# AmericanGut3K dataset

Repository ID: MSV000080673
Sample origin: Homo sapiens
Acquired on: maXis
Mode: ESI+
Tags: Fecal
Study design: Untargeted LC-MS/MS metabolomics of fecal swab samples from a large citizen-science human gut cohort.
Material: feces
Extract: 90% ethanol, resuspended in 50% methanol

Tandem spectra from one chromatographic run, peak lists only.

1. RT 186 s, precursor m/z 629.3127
174.0882	2
179.0000	1
215.0701	2
234.0615	1
361.1060	1
434.3351	2
500.7232	2
563.6475	1
569.2769	2
569.3145	6
582.3092	2
626.2750	2
627.3188	63
629.3167	100

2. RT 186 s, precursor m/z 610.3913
87.0432	2
89.0589	16
133.0852	19
134.0882	2
177.1119	9
221.1378	3
265.1641	2
309.1905	1
547.3333	1
591.3592	43
592.3627	11
593.3625	2
608.3856	100
610.3914	6

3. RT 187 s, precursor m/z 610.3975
87.0440	3
89.0587	25
131.0698	2
133.0853	29
134.0873	3
177.1121	12
221.1369	3
265.1636	2
441.2673	1
591.3594	44
592.3621	12
593.3655	3
608.3856	100
610.3893	7

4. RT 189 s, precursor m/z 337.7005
89.0580	100
133.0852	95
144.0768	47
163.0259	24
166.0891	84
177.1120	35
188.1049	58
221.1374	23
232.1302	26
251.0789	28
254.1433	23
277.0963	26
315.1593	36
329.1883	44

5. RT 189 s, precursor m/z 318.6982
80.0534	15
87.0423	6
89.0588	100
102.0673	23
107.0678	4
124.0803	23
133.0853	93
146.0928	5
155.0994	22
164.1038	5
168.1047	5
177.1120	40
199.1254	8
221.1380	9

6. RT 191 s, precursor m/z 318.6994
80.0537	13
89.0584	100
102.0671	23
124.0795	18
133.0853	75
134.0903	4
146.0934	9
155.0981	19
168.1063	9
175.0960	4
177.1107	34
199.1304	5
221.1341	5
283.1747	5

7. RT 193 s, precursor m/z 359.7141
89.0585	100
90.0625	9
133.0853	55
134.0882	8
144.0755	27
166.0897	40
177.1113	30
188.1036	24
210.1142	13
221.1365	13
254.1408	11
340.2093	8
351.2008	42
351.7013	14

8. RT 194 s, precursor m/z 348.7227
80.0544	12
89.0584	100
102.0667	11
124.0802	19
133.0852	100
134.0886	7
146.0940	7
155.0982	26
177.1114	64
199.1262	20
221.1387	22
243.1525	9
340.2116	18
347.1723	8

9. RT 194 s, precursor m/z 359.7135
89.0587	100
133.0853	75
144.0769	43
166.0901	49
177.1113	41
188.1028	44
189.0405	13
210.1176	23
221.1392	14
232.1304	21
337.1677	13
340.7121	22
351.1991	41
352.2037	15

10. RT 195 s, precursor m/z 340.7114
80.0543	18
89.0584	100
102.0676	35
111.0724	5
124.0805	18
133.0857	83
142.0920	5
146.0939	11
155.0994	33
164.1039	7
168.1070	5
177.1123	41
199.1269	9
221.1369	8

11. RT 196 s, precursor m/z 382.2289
89.0582	93
133.0855	100
144.0763	72
166.0907	84
177.1120	35
178.1141	15
188.1023	36
210.1170	40
221.1368	13
232.1300	33
254.1423	20
276.1598	22
373.2115	65
373.7159	13

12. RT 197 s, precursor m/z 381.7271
89.0584	94
133.0848	100
144.0762	35
155.0977	13
166.0899	52
177.1117	46
188.1026	47
199.1260	15
210.1173	33
221.1394	18
232.1296	19
362.2232	25
362.7234	20
373.2139	51
